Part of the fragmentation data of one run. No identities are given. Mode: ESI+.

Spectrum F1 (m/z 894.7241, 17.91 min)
103.076 11
227.201 100
228.204 18

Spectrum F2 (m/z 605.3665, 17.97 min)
59.050 1
457.269 2
471.286 1
485.300 2
486.305 1
605.363 100

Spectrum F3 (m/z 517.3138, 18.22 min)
69.939 1
88.866 1
104.071 1
195.810 1
210.939 1
235.791 1
457.268 4
485.303 5
517.314 100

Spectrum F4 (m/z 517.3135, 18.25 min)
76.950 1
120.129 1
168.076 3
183.788 1
211.145 1
457.272 3
485.303 3
517.313 100

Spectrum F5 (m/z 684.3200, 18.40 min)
100.076 100
101.079 5
116.053 4
171.138 25
195.084 15
255.232 33
389.160 5
416.147 5
457.264 14
458.268 4

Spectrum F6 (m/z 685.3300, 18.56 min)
100.076 100
101.079 6
116.053 4
133.086 6
195.084 15
255.232 92
256.235 11
389.160 5
416.147 5
457.265 13
458.268 5

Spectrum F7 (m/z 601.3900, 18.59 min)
89.060 8
133.086 4
255.232 69
256.235 71
257.238 10
601.392 100

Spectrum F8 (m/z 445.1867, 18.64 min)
416.147 7
417.155 100
418.158 30
419.154 12
443.335 9

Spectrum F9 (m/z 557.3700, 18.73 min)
89.060 12
133.086 4
255.232 88
256.235 100
257.238 13
331.172 7
444.166 5
472.197 19
473.200 5
557.365 41

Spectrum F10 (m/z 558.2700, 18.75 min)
89.060 5
142.086 3
170.117 4
255.232 34
256.235 41
257.238 20
331.172 8
389.159 5
401.161 3
413.252 4
444.166 10
445.170 3
472.197 100
473.200 33
474.197 13
485.216 11
486.221 4

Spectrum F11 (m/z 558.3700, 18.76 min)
142.086 4
170.117 5
195.083 4
255.232 19
256.235 20
257.238 14
331.172 5
389.159 6
401.159 4
413.251 3
444.166 11
445.170 3
472.197 100
473.200 36
474.196 15
485.217 12
486.221 4
558.369 86

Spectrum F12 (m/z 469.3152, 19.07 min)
59.061 1
74.097 1
109.102 1
255.232 1
311.294 1
325.199 1
368.353 1
467.349 1
469.313 100

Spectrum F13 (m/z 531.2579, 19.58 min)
57.071 9
177.127 18
311.074 9
336.172 8
337.177 4
352.112 5
355.136 24
356.139 7
367.136 100
368.139 28
369.137 8
419.131 6
473.178 4
474.185 5
475.193 50
476.197 18
477.195 6
498.277 3
514.253 4
531.257 86

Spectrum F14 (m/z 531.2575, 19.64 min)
57.071 8
177.128 17
311.073 8
336.172 7
337.177 4
352.112 4
355.136 25
356.139 6
367.136 100
368.139 27
369.137 6
419.131 7
473.178 4
474.184 4
475.193 48
476.197 17
477.195 5
498.276 3
514.253 4
531.256 87

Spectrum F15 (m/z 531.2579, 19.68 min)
57.071 9
74.097 4
177.127 16
311.074 8
323.164 3
336.172 8
337.177 4
352.113 5
355.136 25
356.139 7
367.136 100
368.139 28
369.136 8
419.131 6
473.177 4
474.185 5
475.193 50
476.197 18
477.195 6
498.276 3
514.253 4
531.257 90

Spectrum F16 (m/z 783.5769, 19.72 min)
59.050 10
171.006 5
171.138 7
189.016 9
199.169 9
281.172 23
282.176 3
301.141 28
302.144 5
393.298 100
394.301 29
413.266 39
414.269 11

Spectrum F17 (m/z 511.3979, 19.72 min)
57.071 1
74.097 2
80.949 1
95.086 1
104.108 2
122.081 1
184.074 1
511.397 100

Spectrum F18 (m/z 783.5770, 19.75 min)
59.050 7
171.005 8
189.016 13
281.172 26
282.176 5
301.141 36
302.144 6
393.297 100
394.301 33
395.305 4
413.266 40
414.269 13

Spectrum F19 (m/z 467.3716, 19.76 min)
74.097 18
75.100 2
81.071 1
467.371 100

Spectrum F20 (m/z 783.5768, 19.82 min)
59.050 7
171.005 9
189.016 14
281.172 31
282.176 5
301.141 41
302.144 8
393.297 100
394.301 25
413.266 30
414.269 9

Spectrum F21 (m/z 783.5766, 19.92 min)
57.034 4
59.050 12
171.006 7
189.016 11
281.172 39
282.175 7
301.141 28
302.143 3
393.297 100
394.301 25
395.304 3
413.266 34
414.268 12

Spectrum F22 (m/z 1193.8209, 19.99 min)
171.005 9
189.016 12
301.141 43
302.145 8
413.266 100
414.270 26

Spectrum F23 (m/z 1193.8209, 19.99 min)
171.005 9
189.016 14
301.141 44
302.144 9
413.266 100
414.270 32
415.273 4

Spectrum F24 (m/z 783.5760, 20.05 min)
59.050 4
171.005 5
189.016 9
281.172 9
301.141 22
302.144 4
393.297 100
394.301 26
395.303 3
413.266 37
414.270 11

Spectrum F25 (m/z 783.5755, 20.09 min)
171.005 7
189.016 9
281.172 11
301.141 26
302.144 6
393.297 100
394.301 30
395.303 5
413.266 39
414.269 13

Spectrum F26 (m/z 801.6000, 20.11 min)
149.023 12
150.027 3
171.005 4
189.016 6
301.141 32
413.266 100

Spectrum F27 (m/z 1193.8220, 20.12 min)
171.005 10
189.016 14
301.141 43
302.144 8
413.266 100
414.269 30
415.272 4

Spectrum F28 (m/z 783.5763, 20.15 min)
171.005 6
189.016 9
281.172 11
301.141 25
302.144 4
393.297 100
394.301 26
395.304 3
413.266 39
414.270 11

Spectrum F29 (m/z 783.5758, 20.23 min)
171.005 7
189.016 10
281.172 11
301.141 25
302.144 6
393.297 100
394.301 33
395.304 6
413.266 38
414.269 14

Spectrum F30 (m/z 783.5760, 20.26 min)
171.005 6
189.016 10
281.172 10
301.141 26
302.144 4
393.297 100
394.300 27
395.303 3
413.266 40
414.269 11

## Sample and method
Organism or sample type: Theonella swinhoei
Instrument: Q Exactive
Strain: yellow chemotype
Study: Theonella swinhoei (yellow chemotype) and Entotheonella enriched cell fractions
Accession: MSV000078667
